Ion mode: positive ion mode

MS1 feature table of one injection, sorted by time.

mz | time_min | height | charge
628.379 | 3.34 | 5.0e3 | 2
708.552 | 3.34 | 3.8e3 | -
858.406 | 3.34 | 3.6e3 | -
772.872 | 3.34 | 3.5e3 | -
772.692 | 3.35 | 5.7e3 | -
218.148 | 3.35 | 4.9e3 | -
651.363 | 3.35 | 4.7e3 | -
895.622 | 3.35 | 4.7e3 | -
746.516 | 3.35 | 4.4e3 | -
944.065 | 3.35 | 4.4e3 | -
240.150 | 3.35 | 2.0e4 | 1
257.975 | 3.35 | 4.6e3 | -
940.073 | 3.36 | 2.1e4 | -
536.282 | 3.36 | 5.1e3 | 2
725.005 | 3.36 | 4.4e3 | 3
746.358 | 3.36 | 4.0e3 | 3
630.848 | 3.36 | 3.6e3 | -
940.183 | 3.36 | 1.4e4 | -
870.008 | 3.36 | 5.0e3 | -
725.176 | 3.36 | 4.9e3 | -
869.813 | 3.36 | 4.2e3 | -
846.671 | 3.36 | 3.9e3 | -
870.208 | 3.36 | 3.8e3 | -
650.389 | 3.37 | 6.3e3 | -
944.400 | 3.37 | 3.8e3 | -
594.547 | 3.37 | 1.1e4 | 2
594.296 | 3.37 | 9.0e3 | 2
942.394 | 3.37 | 7.4e3 | 2
641.247 | 3.37 | 4.0e3 | -
792.060 | 3.37 | 3.7e3 | 3
998.686 | 3.38 | 7.7e3 | -
282.903 | 3.38 | 3.7e3 | -
998.939 | 3.38 | 4.9e3 | -
566.562 | 3.38 | 4.6e3 | -
218.974 | 3.39 | 3.9e3 | -
566.312 | 3.39 | 3.9e3 | 2
726.914 | 3.39 | 3.7e3 | 2
672.408 | 3.39 | 7.5e3 | 2
830.353 | 3.39 | 7.4e3 | -
273.951 | 3.39 | 4.7e3 | -
922.503 | 3.39 | 4.5e3 | 3
922.618 | 3.39 | 4.4e3 | -
933.002 | 3.40 | 2.4e4 | -
991.376 | 3.40 | 2.4e4 | -
674.884 | 3.40 | 4.0e3 | 2
991.247 | 3.41 | 2.7e4 | -
932.884 | 3.41 | 1.9e4 | -
881.113 | 3.41 | 1.1e4 | -
766.855 | 3.41 | 4.9e3 | -
881.280 | 3.41 | 1.4e4 | -
933.118 | 3.42 | 1.8e4 | -
933.237 | 3.42 | 1.3e4 | -
933.477 | 3.42 | 3.9e3 | -
694.425 | 3.42 | 6.3e3 | 2
409.116 | 3.42 | 3.9e3 | -
696.897 | 3.42 | 3.9e3 | 2
694.417 | 3.43 | 6.1e3 | 2
885.450 | 3.43 | 4.0e3 | -
203.063 | 3.43 | 1.3e4 | -
842.598 | 3.43 | 1.0e4 | -
842.398 | 3.43 | 7.8e3 | -
805.381 | 3.43 | 7.6e3 | -
805.180 | 3.43 | 6.7e3 | -
805.585 | 3.43 | 6.4e3 | -
843.001 | 3.43 | 4.6e3 | -
842.798 | 3.44 | 8.4e3 | -
401.152 | 3.45 | 2.7e4 | 1
716.432 | 3.45 | 5.8e3 | 2
718.908 | 3.45 | 3.7e3 | -
234.044 | 3.46 | 5.4e3 | -
738.444 | 3.46 | 5.4e3 | 2
304.964 | 3.47 | 8.4e3 | -
351.169 | 3.47 | 3.9e3 | -
724.001 | 3.47 | 4.6e3 | -
834.999 | 3.48 | 8.8e3 | -
304.247 | 3.48 | 8.9e3 | -
933.057 | 3.48 | 6.8e3 | -
835.157 | 3.48 | 6.2e3 | -
775.571 | 3.48 | 6.0e3 | -
229.139 | 3.48 | 5.3e3 | -
760.460 | 3.48 | 4.4e3 | 2
331.205 | 3.50 | 8.4e3 | 1
257.975 | 3.50 | 4.5e3 | -
98.984 | 3.51 | 5.1e3 | -
316.054 | 3.52 | 2.0e4 | -
198.941 | 3.52 | 1.7e4 | -
318.877 | 3.52 | 1.4e4 | -
188.918 | 3.52 | 1.2e4 | -
273.955 | 3.52 | 9.8e3 | -
231.907 | 3.52 | 7.8e3 | -
239.966 | 3.52 | 8.7e3 | -
282.903 | 3.53 | 3.7e3 | -
763.433 | 3.53 | 6.4e3 | 2
882.883 | 3.54 | 3.9e3 | -
171.148 | 3.54 | 2.5e4 | 1
620.254 | 3.54 | 8.2e3 | 2
544.025 | 3.55 | 6.9e3 | -
543.774 | 3.55 | 5.9e3 | -
724.696 | 3.55 | 5.2e3 | 3
719.376 | 3.55 | 4.0e3 | 3
